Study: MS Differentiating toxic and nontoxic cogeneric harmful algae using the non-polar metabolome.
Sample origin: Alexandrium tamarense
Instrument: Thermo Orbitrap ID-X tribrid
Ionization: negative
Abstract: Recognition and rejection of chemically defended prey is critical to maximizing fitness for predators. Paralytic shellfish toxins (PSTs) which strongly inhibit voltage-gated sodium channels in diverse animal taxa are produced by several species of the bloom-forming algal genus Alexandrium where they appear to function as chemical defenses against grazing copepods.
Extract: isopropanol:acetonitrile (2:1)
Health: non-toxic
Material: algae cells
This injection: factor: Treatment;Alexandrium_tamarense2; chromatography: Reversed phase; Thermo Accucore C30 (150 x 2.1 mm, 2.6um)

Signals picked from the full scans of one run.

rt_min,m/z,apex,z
5.27,1490.058,3.3e5,1
5.27,1025.550,2.1e5,1
5.27,580.494,1.9e5,-
5.27,706.563,1.8e5,1
5.27,894.557,1.3e5,-
5.28,658.518,4.8e5,1
5.28,173.435,2.2e5,-
5.28,764.581,2.1e5,1
5.28,923.641,1.5e5,1
5.28,1627.113,1.3e5,-
5.29,747.484,8.2e5,1
5.29,782.525,7.0e5,1
5.29,858.548,1.9e5,1
5.29,685.537,1.3e5,-
5.30,943.501,6.4e5,1
5.30,1577.078,4.1e5,1
5.30,628.552,2.8e5,1
5.30,951.514,2.2e5,1
5.30,1700.095,2.2e5,1
5.30,1836.062,1.4e5,1
5.31,1542.024,2.0e5,1
5.32,1067.507,5.1e5,1
5.32,1570.037,4.3e5,1
5.32,1132.825,2.1e5,1
5.32,1089.504,1.9e5,1
5.32,885.568,1.6e5,-
5.33,1725.108,3.9e5,1
5.33,773.499,1.7e5,1
5.34,705.512,8.4e5,1
5.34,801.565,4.1e5,1
5.34,704.515,2.0e5,-
5.35,884.564,3.8e5,-
5.35,1696.084,2.3e5,1
5.35,722.503,1.9e5,1
5.35,1517.058,1.4e5,1
5.36,1479.042,1.9e5,1
5.36,598.497,1.5e5,-
5.36,664.309,1.5e5,-
5.36,844.607,1.5e5,-
5.36,993.561,1.3e5,1
5.36,676.513,2.7e5,-
5.36,796.503,2.1e5,-
5.36,1069.666,1.7e5,-
5.36,606.591,1.5e5,-
5.36,771.593,1.5e5,-
5.36,831.559,1.5e5,1
5.37,694.563,9.2e5,1
5.37,787.552,6.3e5,1
5.37,1354.006,4.4e5,1
5.37,905.652,3.2e5,1
5.37,800.486,2.8e5,1
5.37,560.481,2.3e5,1
5.37,507.479,2.1e5,-
5.37,684.487,2.0e5,-
5.37,817.599,1.4e5,1
5.37,785.566,1.3e5,-
5.38,900.658,8.2e5,1
5.38,800.626,6.9e5,1
5.38,775.558,4.2e5,1
5.38,1380.005,2.4e5,1
5.38,694.524,2.2e5,1
5.38,678.476,1.5e5,-
5.39,675.476,9.3e5,1
5.39,797.499,7.8e5,1
5.39,667.515,2.3e5,1
5.40,1121.934,3.6e5,1
5.41,1610.031,7.3e5,1
5.41,527.433,1.7e5,-
5.42,985.544,8.9e5,-
5.42,799.482,5.1e5,-
5.42,779.725,4.0e5,1
5.42,255.233,3.3e5,-
5.42,991.506,3.0e5,1
5.42,507.443,2.9e5,1
5.42,1037.511,2.7e5,1
5.42,453.395,1.3e5,-
5.43,869.561,5.8e5,1
5.43,1007.865,4.0e5,1
5.43,791.545,2.6e5,1
5.43,897.662,2.0e5,1
5.43,947.678,1.9e5,1
5.43,743.583,1.6e5,1
5.43,915.551,1.3e5,-
5.44,1352.028,7.4e5,1
5.44,1147.950,1.8e5,1
5.44,1044.583,1.4e5,-
5.45,1636.046,4.7e5,1
5.45,367.358,4.3e5,1
5.45,170.833,1.4e5,-
5.45,704.492,1.4e5,-
5.46,1634.067,1.5e5,1
5.47,701.492,8.9e5,1
5.47,1378.044,7.9e5,1
5.47,952.546,7.9e5,1
5.47,1289.905,7.1e5,1
5.47,691.599,5.1e5,1
5.47,913.534,3.6e5,1
5.47,1305.900,3.2e5,1
5.47,986.540,3.2e5,1
5.47,1381.024,2.3e5,-
5.47,858.595,1.9e5,1
5.47,1363.942,1.4e5,1
5.48,1033.881,5.8e5,1
5.48,825.498,5.4e5,1
5.48,467.284,4.4e5,1
5.48,717.615,3.2e5,1
5.48,577.520,2.5e5,1
5.48,1163.381,1.8e5,1
5.48,1380.021,1.6e5,-
5.48,900.621,1.4e5,1
5.48,579.535,1.4e5,1
5.48,707.656,2.6e5,1
5.48,887.626,1.7e5,1
5.48,1313.794,1.5e5,1
5.49,1504.092,2.2e5,1
5.49,1273.874,1.7e5,1
5.50,844.595,1.7e5,-
5.51,248.961,2.9e5,-
5.51,1406.038,2.4e5,1
5.51,521.495,2.2e5,1
5.51,689.645,1.4e5,-
5.52,827.539,6.2e5,1
5.52,951.545,2.9e5,-
5.52,823.515,2.4e5,1
5.53,595.542,3.6e5,1
5.53,880.579,3.3e5,-
5.53,858.548,1.4e5,1
5.56,341.004,1.4e5,-
5.57,884.564,9.1e5,1
5.57,1634.160,1.5e5,1
5.58,694.563,4.5e5,1
5.58,799.582,1.4e5,-
5.59,697.468,4.6e5,1
5.59,970.545,4.4e5,-
5.59,719.594,2.7e5,1
5.59,645.495,2.0e5,1
5.59,733.672,1.7e5,-
5.60,691.500,7.3e5,1
5.60,789.565,5.4e5,1
5.60,1097.695,1.9e5,1
5.60,856.608,1.8e5,1
5.60,1153.943,7.1e5,1
5.60,585.473,3.6e5,1
5.60,1179.941,2.5e5,1
5.60,1152.946,1.7e5,-
5.60,757.562,1.6e5,1
5.60,672.534,1.3e5,-
5.61,787.594,3.6e5,1
5.61,745.610,2.7e5,1
5.61,523.511,1.8e5,-
5.61,745.599,1.5e5,-
5.61,982.527,1.3e5,-
5.62,1019.516,1.7e5,1
5.62,750.550,1.6e5,-
5.62,1018.513,1.6e5,-
5.63,1179.958,3.4e5,1
5.63,805.620,3.2e5,-
5.63,1015.975,1.5e5,1
5.63,1205.957,1.4e5,1
5.64,1021.680,8.5e5,1
5.64,535.474,3.5e5,1
5.64,610.541,2.1e5,1
5.65,1860.380,3.7e5,1
5.65,942.661,3.4e5,-
5.65,997.693,1.8e5,1
5.65,1121.695,1.7e5,1
5.66,591.535,2.1e5,1
5.66,881.652,1.9e5,-
5.67,611.489,8.9e5,1
5.67,691.661,2.7e5,1
5.67,735.687,2.2e5,1
5.67,806.623,1.7e5,-
5.67,733.610,1.7e5,1
5.68,1205.974,4.2e5,1
5.68,1118.500,2.7e5,-
5.68,943.664,2.2e5,-
5.68,1088.664,2.0e5,1
5.68,1231.973,1.9e5,1
5.68,691.552,1.7e5,1
5.68,747.687,1.6e5,1
5.69,830.592,7.7e5,1
5.69,1006.002,6.6e5,1
5.69,745.578,5.4e5,1
5.69,737.536,3.2e5,1
5.69,703.661,2.7e5,1
5.69,705.677,2.6e5,1
5.69,781.543,2.6e5,1
5.69,721.672,2.4e5,1
5.69,993.560,2.2e5,1
5.69,551.506,2.1e5,-
5.69,847.646,2.0e5,1
5.69,759.626,2.0e5,1
5.70,293.176,3.9e5,1
5.70,705.512,3.8e5,1
5.70,1248.311,2.9e5,1
5.70,708.578,2.3e5,1
5.70,981.524,1.7e5,-
5.71,663.629,8.2e5,1
5.71,595.542,5.9e5,1
5.71,751.584,5.5e5,1
5.71,515.472,5.3e5,1
5.71,593.487,2.9e5,1
5.71,807.578,2.9e5,1
5.71,691.599,2.1e5,1
5.71,1247.310,2.0e5,-
5.71,1490.057,1.8e5,1
5.71,591.404,1.7e5,1
5.71,547.399,1.6e5,-
5.71,986.477,1.4e5,1
5.71,639.477,3.0e5,1
5.71,845.588,2.0e5,1
5.71,1550.033,1.6e5,1
5.71,542.492,1.4e5,-
5.72,565.405,2.6e5,1
5.72,767.571,2.3e5,1
5.72,1601.050,2.2e5,1
5.72,1676.081,1.7e5,1
5.72,1716.143,1.5e5,-
5.73,731.528,3.5e5,1
5.73,844.595,3.1e5,1
5.73,1626.063,2.5e5,1
5.73,891.578,2.3e5,1
5.73,723.484,2.3e5,1
5.73,248.961,2.0e5,-
5.74,1898.087,2.8e5,1
5.74,1896.083,2.5e5,-
5.74,1832.050,1.8e5,1
5.74,799.515,1.4e5,-
5.75,1765.953,1.3e5,-
5.76,848.348,3.9e5,1
5.76,1835.056,1.4e5,1
5.77,1000.529,3.7e5,1
5.77,1119.515,2.9e5,1
5.77,1101.523,2.8e5,1
5.77,1095.523,2.1e5,1
5.77,1080.557,1.8e5,1
5.77,1672.913,1.7e5,1
5.77,1038.546,1.6e5,1
5.77,1071.519,1.4e5,1
5.78,1897.086,3.0e5,-
5.78,1057.504,1.6e5,1
5.79,705.579,6.8e5,1
5.79,691.501,1.5e5,-
5.80,173.435,2.5e5,-
5.80,1115.540,2.0e5,-
5.80,1027.529,1.6e5,1
5.80,1573.166,1.4e5,-
5.81,1549.083,1.9e5,1
5.82,1670.138,1.5e5,1
5.83,724.519,4.9e5,1
5.83,678.529,2.4e5,1
5.83,715.533,2.4e5,1
5.83,749.605,2.3e5,1
5.83,988.710,3.0e5,1
5.84,804.576,7.2e5,1
5.84,749.499,6.7e5,1
5.84,748.503,1.7e5,-
5.84,600.513,1.5e5,1
5.84,796.540,1.4e5,1
5.84,825.604,1.4e5,-
5.85,789.565,4.9e5,1
5.86,1576.048,4.3e5,1
5.86,775.621,2.1e5,-
5.86,750.550,1.5e5,1
5.87,1662.873,3.2e5,1
5.87,967.509,1.7e5,1
5.88,1258.005,3.7e5,1
5.88,551.517,2.6e5,1
5.88,1257.009,1.4e5,-
5.89,1018.530,8.7e5,1
5.89,1123.710,2.8e5,1
5.89,637.504,2.4e5,-
5.89,397.889,1.9e5,-
5.89,627.476,1.6e5,1
5.89,212.911,1.5e5,-
5.89,672.534,1.5e5,1
5.89,316.948,1.3e5,-
5.91,159.975,3.8e5,-
5.91,777.600,3.1e5,1
5.92,1075.713,4.3e5,1
5.92,699.568,1.4e5,1
5.93,830.592,6.3e5,1
5.93,707.527,5.3e5,1
5.93,170.833,1.3e5,-
5.94,1033.666,2.0e5,1
5.94,156.981,1.3e5,-
5.95,1346.749,1.5e5,1
5.95,986.707,1.6e5,1
5.99,1255.702,4.9e5,1
5.99,809.609,1.4e5,1
6.00,1073.698,5.2e5,1
6.00,817.657,4.6e5,1
6.00,341.004,1.8e5,-
6.00,627.848,1.7e5,-
6.00,200.859,1.4e5,-
6.01,633.619,7.7e5,1
6.01,259.002,1.3e5,-
6.02,647.634,2.7e5,1
6.02,843.672,1.6e5,1
6.03,731.528,2.4e5,1
6.04,785.536,3.3e5,1
6.04,995.576,2.2e5,1
6.07,493.427,1.4e5,-
6.09,719.594,5.2e5,1
6.09,1147.713,3.4e5,1
6.10,723.483,2.2e5,-
6.10,762.706,1.5e5,-
6.10,703.661,1.4e5,1
6.11,791.616,6.2e5,1
6.11,248.961,4.9e5,-
6.11,680.515,2.7e5,-
6.11,955.545,2.4e5,1
6.11,749.499,2.0e5,1
6.11,899.677,1.6e5,1
6.11,823.646,1.4e5,1
6.12,655.496,9.3e5,1
6.12,663.629,3.9e5,1
6.13,883.667,7.3e5,1
6.13,629.547,4.8e5,1
6.13,716.552,4.8e5,-
6.13,1180.117,4.2e5,1
6.13,1018.513,3.0e5,1
6.13,654.500,2.8e5,-
6.13,1013.574,2.5e5,-
6.13,670.563,2.2e5,1
6.13,983.539,2.0e5,1
6.13,873.662,1.5e5,1
6.14,638.553,4.0e5,1
6.14,566.551,3.3e5,1
6.14,693.531,2.7e5,1
6.16,966.567,1.4e5,-
6.17,898.579,3.2e5,1
6.18,405.017,1.8e5,-
6.19,1576.130,2.8e5,1
6.19,626.547,2.4e5,1
6.19,599.529,6.4e5,1
6.20,707.527,4.8e5,1
6.20,764.566,4.1e5,1
6.20,1079.558,2.7e5,1
6.20,1334.750,2.4e5,1
6.20,1057.613,1.7e5,1
6.20,1396.766,1.4e5,1
6.21,933.683,5.9e5,1
6.21,810.556,4.2e5,1
6.21,775.515,1.9e5,1
6.21,535.511,1.5e5,-
6.22,927.550,4.8e5,1
6.22,1097.730,1.4e5,1
6.24,959.699,1.6e5,1
6.25,1321.329,2.0e5,1
6.25,1047.681,1.3e5,1
6.26,935.518,3.2e5,1
6.26,715.646,1.7e5,1
6.28,996.676,3.3e5,1
6.29,692.340,2.3e5,1
6.30,771.615,2.1e5,1
6.32,1656.030,6.1e5,1
6.32,1101.468,5.5e5,1
6.32,977.462,3.2e5,1
6.32,773.629,1.6e5,-
6.32,703.507,1.5e5,1
6.32,765.600,1.4e5,-
6.32,1003.485,6.8e5,1
6.32,992.487,6.7e5,1
6.32,825.531,6.6e5,1
6.32,827.514,2.9e5,1
6.32,713.536,1.6e5,1
6.32,783.559,1.3e5,1
6.32,1123.465,1.3e5,1
6.33,791.616,4.1e5,1
6.33,824.535,2.2e5,-
6.33,173.435,1.7e5,-
6.34,756.547,4.7e5,-
6.35,731.528,2.9e5,1
6.35,509.459,1.9e5,-
6.35,173.436,1.3e5,-
6.37,813.598,1.6e5,1
6.38,851.641,1.5e5,1
6.38,1151.741,1.4e5,1
6.39,1281.831,6.5e5,1
6.39,818.592,4.6e5,1
6.39,1147.746,3.3e5,1
6.42,1071.715,1.7e5,1
6.43,1141.685,2.7e5,1
6.43,1108.817,1.3e5,1
6.44,815.626,7.3e5,1
6.44,172.830,1.6e5,-
6.44,1094.801,1.5e5,1
6.44,1210.005,7.3e5,1
6.44,859.667,6.6e5,1
6.44,1025.587,6.3e5,1
6.44,1014.572,5.1e5,1
6.44,773.630,4.9e5,1
6.44,293.176,4.7e5,1
6.44,1336.765,3.7e5,1
6.44,799.646,3.5e5,1
6.44,170.833,3.2e5,-
6.44,168.836,2.1e5,-
6.44,843.672,1.8e5,1
6.44,673.526,1.4e5,-
